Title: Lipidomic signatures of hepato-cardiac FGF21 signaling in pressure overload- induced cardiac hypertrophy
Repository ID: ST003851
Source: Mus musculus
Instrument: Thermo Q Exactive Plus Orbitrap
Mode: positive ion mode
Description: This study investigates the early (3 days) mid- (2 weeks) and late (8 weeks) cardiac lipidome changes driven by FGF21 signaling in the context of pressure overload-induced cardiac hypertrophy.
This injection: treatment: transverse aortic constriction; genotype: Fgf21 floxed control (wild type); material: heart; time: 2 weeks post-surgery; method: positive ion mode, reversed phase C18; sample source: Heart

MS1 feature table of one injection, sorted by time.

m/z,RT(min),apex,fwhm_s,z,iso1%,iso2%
290.1594,18.70,1.3e5,163,-,-,-
424.4873,18.71,6.1e5,226,-,-,-
530.4433,18.71,1.7e5,120,-,-,-
658.5107,18.71,9.0e4,125,-,-,-
584.4736,18.73,9.3e4,122,-,-,-
665.4603,18.73,7.3e4,106,-,-,-
402.2847,18.74,2.9e5,222,-,-,-
478.3891,18.75,3.0e5,156,-,-,-
376.2689,18.75,2.2e5,207,-,-,-
266.2436,18.75,1.4e5,110,-,-,-
543.4557,18.75,1.1e5,92,-,-,-
396.4561,18.75,9.3e4,136,-,-,-
422.3837,18.75,8.2e4,111,-,-,-
431.3211,18.75,7.2e4,48,-,-,-
515.4243,18.77,9.0e5,123,-,-,-
404.3003,18.77,1.5e5,168,-,-,-
356.2430,18.77,1.4e5,152,-,-,-
329.2473,18.77,1.4e5,101,-,-,-
455.3876,18.77,8.3e4,86,-,-,-
318.2271,18.77,7.7e4,115,-,-,-
475.2887,18.77,7.3e4,99,-,-,-
526.4315,18.78,1.9e5,212,-,-,-
346.2584,18.78,1.0e5,144,-,-,-
236.1643,18.78,7.8e4,125,-,-,-
209.1172,18.78,7.7e4,114,-,-,-
476.3582,18.78,7.4e4,106,-,-,-
446.3477,18.78,7.4e4,109,-,-,-
238.2123,18.79,2.5e5,129,-,-,-
263.0813,18.79,9.4e4,58,-,-,-
517.3357,18.79,9.3e4,120,-,-,-
155.1065,18.79,8.3e4,125,-,-,-
751.5623,18.81,1.2e6,159,-,-,-
440.3579,18.81,3.5e5,333,-,-,-
616.4634,18.81,3.4e5,142,-,-,-
516.4276,18.81,3.0e5,123,1,16,-
420.2952,18.81,2.2e5,219,-,-,-
647.4588,18.81,2.2e5,181,1,46,-
153.0909,18.81,1.5e5,163,-,-,-
193.1223,18.81,9.5e4,138,-,-,-
418.3160,18.81,9.3e4,137,-,-,-
165.0910,18.81,9.0e4,135,-,-,-
167.1066,18.81,8.6e4,137,-,-,-
372.3106,18.81,8.6e4,153,-,-,-
612.5567,18.81,8.4e4,118,-,-,-
219.1378,18.81,8.1e4,114,-,-,-
400.3420,18.81,7.5e4,123,-,-,-
177.1273,18.81,7.2e4,109,-,-,-
764.5746,18.82,1.6e6,158,-,-,-
487.3928,18.82,7.6e5,121,1,35,-
529.4400,18.82,4.2e5,123,-,-,-
502.4117,18.82,3.5e5,123,-,-,-
318.3151,18.82,1.9e5,187,-,-,-
315.2311,18.82,1.8e5,111,-,-,-
512.4159,18.82,1.6e5,171,-,-,-
614.4843,18.82,1.3e5,153,-,-,-
634.4528,18.82,1.2e5,156,-,-,-
548.3795,18.82,1.1e5,136,-,-,-
472.3564,18.82,1.1e5,62,-,-,-
529.4143,18.82,1.1e5,138,-,-,-
600.4686,18.82,9.1e4,136,-,-,-
564.3744,18.82,8.7e4,116,-,-,-
506.3690,18.82,8.5e4,101,-,-,-
416.2147,18.82,8.3e4,127,-,-,-
699.5960,18.82,7.7e4,83,-,-,-
338.3410,18.84,4.5e5,78,-,-,-
516.3321,18.84,2.5e5,169,-,-,-
520.3480,18.84,1.7e5,207,-,-,-
370.2584,18.84,1.4e5,181,-,-,-
179.1065,18.84,1.4e5,171,-,-,-
518.3690,18.84,1.2e5,152,-,-,-
516.3531,18.84,1.1e5,152,-,-,-
348.2012,18.84,8.1e4,108,-,-,-
544.3849,18.84,7.8e4,104,-,-,-
504.3530,18.86,2.1e5,185,-,-,-
472.3270,18.86,1.3e5,162,-,-,-
504.3162,18.86,1.1e5,129,-,-,-
562.3588,18.86,9.2e4,121,-,-,-
400.3056,18.86,8.3e4,136,-,-,-
388.3055,18.86,7.6e4,123,-,-,-
213.1904,18.87,4.5e5,125,-,-,-
430.3161,18.87,1.9e5,220,-,-,-
448.3266,18.87,1.9e5,205,-,-,-
570.4579,18.87,1.8e5,153,-,-,-
414.2848,18.87,1.2e5,153,-,-,-
267.1588,18.87,1.1e5,137,-,-,-
378.2120,18.87,8.9e4,134,-,-,-
548.3431,18.87,8.5e4,101,-,-,-
197.1172,18.87,7.7e4,114,-,-,-
171.1015,18.87,7.5e4,114,-,-,-
452.3216,18.87,7.5e4,118,-,-,-
604.4060,18.87,7.4e4,112,-,-,-
433.2988,18.87,7.3e4,122,-,-,-
211.1934,18.89,1.3e6,125,-,-,-
748.5423,18.89,1.4e5,151,1,45,-
339.3445,18.89,1.0e5,85,-,-,-
445.1201,18.89,9.4e4,11,-,-,-
560.3793,18.89,9.2e4,134,-,-,-
546.4003,18.90,1.7e5,153,-,-,-
488.3580,18.90,1.3e5,164,-,-,-
329.1050,18.90,8.2e4,30,-,-,-
